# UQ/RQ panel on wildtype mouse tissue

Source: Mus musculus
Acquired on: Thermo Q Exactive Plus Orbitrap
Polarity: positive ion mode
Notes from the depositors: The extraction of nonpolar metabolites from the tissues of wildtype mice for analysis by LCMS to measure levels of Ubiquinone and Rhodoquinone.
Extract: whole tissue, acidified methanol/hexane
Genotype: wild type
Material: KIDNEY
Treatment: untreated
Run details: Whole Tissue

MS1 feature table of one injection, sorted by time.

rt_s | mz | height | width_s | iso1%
314 | 833.598 | 1.8e4 | 4 | -
314 | 731.488 | 1.8e4 | 5 | -
315 | 850.742 | 6.1e4 | 6 | 55
315 | 852.720 | 3.9e4 | 7 | -
315 | 812.684 | 3.2e4 | 6 | -
315 | 662.646 | 2.3e4 | 7 | -
315 | 903.761 | 6.2e4 | 10 | -
315 | 932.809 | 5.6e4 | 7 | -
315 | 970.770 | 4.6e4 | 6 | -
315 | 965.687 | 3.6e4 | 6 | -
315 | 953.723 | 3.0e4 | 5 | -
315 | 645.498 | 2.6e4 | 23 | -
315 | 753.519 | 2.3e4 | 11 | -
316 | 685.425 | 6.0e4 | 7 | -
316 | 644.622 | 4.2e4 | 6 | 45
316 | 776.569 | 2.5e4 | 73 | -
316 | 765.515 | 2.1e4 | 5 | -
316 | 744.563 | 2.0e4 | 8 | -
316 | 682.487 | 1.8e4 | 14 | -
317 | 900.777 | 5.6e4 | 6 | 60
317 | 650.652 | 3.6e4 | 4 | -
317 | 810.574 | 2.3e4 | 8 | -
317 | 957.703 | 1.9e4 | 4 | -
317 | 701.562 | 1.9e4 | 3 | -
317 | 678.678 | 1.9e4 | 7 | 54
317 | 620.629 | 2.8e4 | 5 | 35
317 | 702.661 | 1.8e4 | 3 | -
318 | 854.723 | 4.2e4 | 6 | -
318 | 822.732 | 3.4e4 | 7 | -
318 | 931.769 | 3.4e4 | 4 | -
318 | 717.553 | 2.8e4 | 13 | -
319 | 806.570 | 6.8e4 | 17 | -
319 | 878.746 | 5.4e4 | 6 | -
319 | 810.595 | 3.8e4 | 4 | 39
319 | 784.581 | 3.8e4 | 18 | 60
319 | 666.697 | 3.6e4 | 12 | -
319 | 994.807 | 2.8e4 | 3 | 84
319 | 819.628 | 2.8e4 | 3 | -
319 | 769.551 | 2.4e4 | 16 | -
319 | 787.618 | 2.4e4 | 11 | -
319 | 702.537 | 2.4e4 | 18 | -
319 | 791.550 | 2.3e4 | 35 | -
319 | 836.599 | 2.2e4 | 12 | -
319 | 655.601 | 1.8e4 | 3 | -
319 | 872.734 | 6.8e4 | 5 | -
319 | 685.409 | 6.2e4 | 8 | -
319 | 814.699 | 6.2e4 | 7 | -
319 | 927.683 | 4.3e4 | 6 | -
319 | 932.812 | 4.0e4 | 3 | -
319 | 951.682 | 3.3e4 | 12 | -
319 | 765.530 | 1.9e4 | 6 | -
319 | 735.543 | 1.8e4 | 9 | -
320 | 758.572 | 6.0e4 | 11 | 40
320 | 783.579 | 4.3e4 | 6 | -
320 | 809.585 | 3.8e4 | 7 | -
320 | 962.787 | 3.7e4 | 6 | -
320 | 632.543 | 3.7e4 | 7 | -
320 | 821.734 | 3.5e4 | 7 | -
320 | 858.725 | 3.5e4 | 3 | -
320 | 739.505 | 2.4e4 | 12 | -
320 | 767.637 | 2.1e4 | 4 | -
320 | 899.748 | 5.2e4 | 7 | -
320 | 762.667 | 5.2e4 | 6 | 55
320 | 817.700 | 4.7e4 | 9 | -
320 | 764.680 | 2.4e4 | 9 | -
320 | 955.657 | 2.4e4 | 6 | -
321 | 741.600 | 4.8e4 | 6 | 58
321 | 621.435 | 3.4e4 | 50 | -
322 | 757.574 | 5.7e4 | 6 | -
322 | 806.701 | 3.5e4 | 6 | 57
322 | 832.714 | 3.4e4 | 6 | -
322 | 759.580 | 2.9e4 | 4 | -
322 | 629.497 | 1.9e4 | 17 | -
322 | 715.588 | 6.8e4 | 6 | -
322 | 857.773 | 5.1e4 | 3 | -
322 | 716.572 | 3.6e4 | 3 | -
322 | 852.709 | 2.9e4 | 5 | -
322 | 734.566 | 1.9e4 | 12 | -
322 | 774.559 | 1.7e4 | 7 | -
323 | 845.701 | 6.2e4 | 4 | -
323 | 953.689 | 3.2e4 | 9 | -
323 | 818.717 | 2.9e4 | 7 | -
323 | 851.725 | 2.3e4 | 11 | -
323 | 839.668 | 4.6e4 | 4 | -
323 | 963.675 | 4.1e4 | 6 | -
323 | 613.487 | 4.0e4 | 4 | -
323 | 688.525 | 3.7e4 | 269 | -
323 | 600.472 | 3.6e4 | 20 | -
323 | 835.744 | 3.4e4 | 4 | -
323 | 927.699 | 3.1e4 | 4 | -
323 | 617.503 | 2.6e4 | 10 | -
323 | 956.808 | 2.6e4 | 10 | -
323 | 786.606 | 2.2e4 | 18 | -
323 | 950.688 | 1.9e4 | 9 | -
324 | 614.486 | 5.4e4 | 24 | -
324 | 932.802 | 5.3e4 | 10 | -
324 | 931.799 | 3.4e4 | 9 | -
324 | 684.615 | 2.3e4 | 2 | -
325 | 658.634 | 2.5e4 | 5 | 37
326 | 994.801 | 3.3e4 | 6 | 66
327 | 613.615 | 6.3e4 | 89 | -
327 | 989.698 | 6.1e4 | 4 | 93
327 | 973.726 | 5.1e4 | 4 | 62
327 | 732.553 | 3.8e4 | 4 | -
327 | 615.494 | 3.7e4 | 15 | -
327 | 861.613 | 3.6e4 | 10 | -
327 | 608.641 | 2.5e4 | 4 | -
327 | 790.554 | 2.3e4 | 36 | -
327 | 759.573 | 2.1e4 | 11 | -
327 | 600.470 | 4.0e4 | 25 | -
327 | 672.630 | 3.9e4 | 7 | 49
327 | 900.772 | 3.6e4 | 4 | -
327 | 810.735 | 3.0e4 | 10 | -
327 | 617.515 | 2.9e4 | 4 | 46
327 | 828.698 | 2.8e4 | 9 | -
327 | 810.585 | 2.7e4 | 6 | -
327 | 948.780 | 2.5e4 | 6 | -
327 | 796.533 | 2.3e4 | 7 | -
327 | 660.491 | 2.3e4 | 7 | -
327 | 744.549 | 2.3e4 | 6 | 69
327 | 961.720 | 2.2e4 | 11 | -
327 | 808.566 | 2.0e4 | 10 | -
327 | 960.834 | 1.9e4 | 8 | -
327 | 811.714 | 1.9e4 | 7 | -
327 | 600.607 | 1.9e4 | 7 | -
328 | 854.735 | 5.1e4 | 9 | -
328 | 679.483 | 3.5e4 | 76 | -
328 | 981.657 | 3.0e4 | 6 | -
328 | 767.534 | 2.2e4 | 34 | -
328 | 705.530 | 2.0e4 | 6 | -
328 | 770.566 | 1.8e4 | 4 | -
328 | 737.548 | 5.6e4 | 62 | -
328 | 752.526 | 4.7e4 | 17 | -
328 | 860.712 | 3.7e4 | 4 | -
328 | 928.776 | 3.4e4 | 15 | -
328 | 739.513 | 2.4e4 | 18 | -
328 | 748.548 | 2.4e4 | 46 | -
328 | 977.706 | 2.3e4 | 12 | 56
328 | 661.496 | 2.1e4 | 16 | -
328 | 746.561 | 1.9e4 | 7 | -
328 | 787.607 | 1.8e4 | 7 | -
329 | 930.787 | 6.6e4 | 23 | -
329 | 845.709 | 3.4e4 | 3 | -
329 | 958.824 | 3.3e4 | 14 | -
329 | 765.517 | 2.6e4 | 8 | -
329 | 782.568 | 2.1e4 | 27 | -
329 | 816.678 | 2.0e4 | 7 | -
329 | 774.578 | 1.8e4 | 3 | -
329 | 775.573 | 1.8e4 | 9 | -
330 | 716.552 | 2.7e4 | 7 | 31
330 | 905.788 | 6.4e4 | 5 | -
330 | 828.709 | 2.8e4 | 7 | -
330 | 929.775 | 2.0e4 | 10 | -
331 | 972.792 | 3.3e4 | 3 | -
331 | 751.529 | 2.0e4 | 15 | -
332 | 852.753 | 4.3e4 | 7 | -
332 | 853.744 | 3.6e4 | 7 | -
332 | 744.561 | 2.1e4 | 2 | -
333 | 902.794 | 5.8e4 | 4 | 60
333 | 970.796 | 3.5e4 | 4 | -
333 | 645.503 | 2.0e4 | 27 | -
333 | 835.585 | 5.2e4 | 13 | -
333 | 955.700 | 2.6e4 | 5 | -
334 | 814.673 | 4.1e4 | 4 | -
334 | 856.721 | 2.8e4 | 6 | -
334 | 723.508 | 2.8e4 | 56 | -
335 | 821.662 | 6.4e4 | 6 | 57
335 | 686.420 | 2.4e4 | 7 | -
335 | 836.596 | 2.4e4 | 10 | -
336 | 865.651 | 6.9e4 | 7 | -
336 | 811.616 | 6.5e4 | 6 | -
336 | 785.602 | 5.9e4 | 7 | -
336 | 790.697 | 5.8e4 | 7 | 68
336 | 850.762 | 5.1e4 | 12 | -
336 | 786.615 | 4.4e4 | 14 | -
336 | 839.649 | 4.3e4 | 4 | -
336 | 957.663 | 4.2e4 | 7 | 59
336 | 787.619 | 3.6e4 | 10 | 56
336 | 931.656 | 3.3e4 | 4 | -
336 | 934.678 | 2.8e4 | 6 | -
336 | 769.644 | 2.6e4 | 7 | 77
336 | 992.714 | 2.1e4 | 14 | -
336 | 656.521 | 1.9e4 | 53 | -
336 | 905.648 | 1.8e4 | 6 | -
336 | 851.754 | 2.7e4 | 7 | -
337 | 844.733 | 6.2e4 | 12 | -
337 | 970.788 | 5.3e4 | 4 | 89
337 | 764.679 | 5.2e4 | 7 | 59
337 | 975.737 | 4.2e4 | 9 | -
337 | 964.792 | 2.1e4 | 6 | -
338 | 943.717 | 5.1e4 | 5 | -
338 | 644.498 | 4.5e4 | 310 | -
338 | 849.773 | 4.0e4 | 11 | -
338 | 622.653 | 3.3e4 | 5 | 35
338 | 851.742 | 3.0e4 | 9 | -
338 | 660.494 | 3.0e4 | 226 | -
338 | 808.576 | 2.4e4 | 12 | -
338 | 814.658 | 1.8e4 | 4 | -
338 | 831.760 | 2.2e4 | 6 | -
339 | 860.738 | 3.2e4 | 10 | -
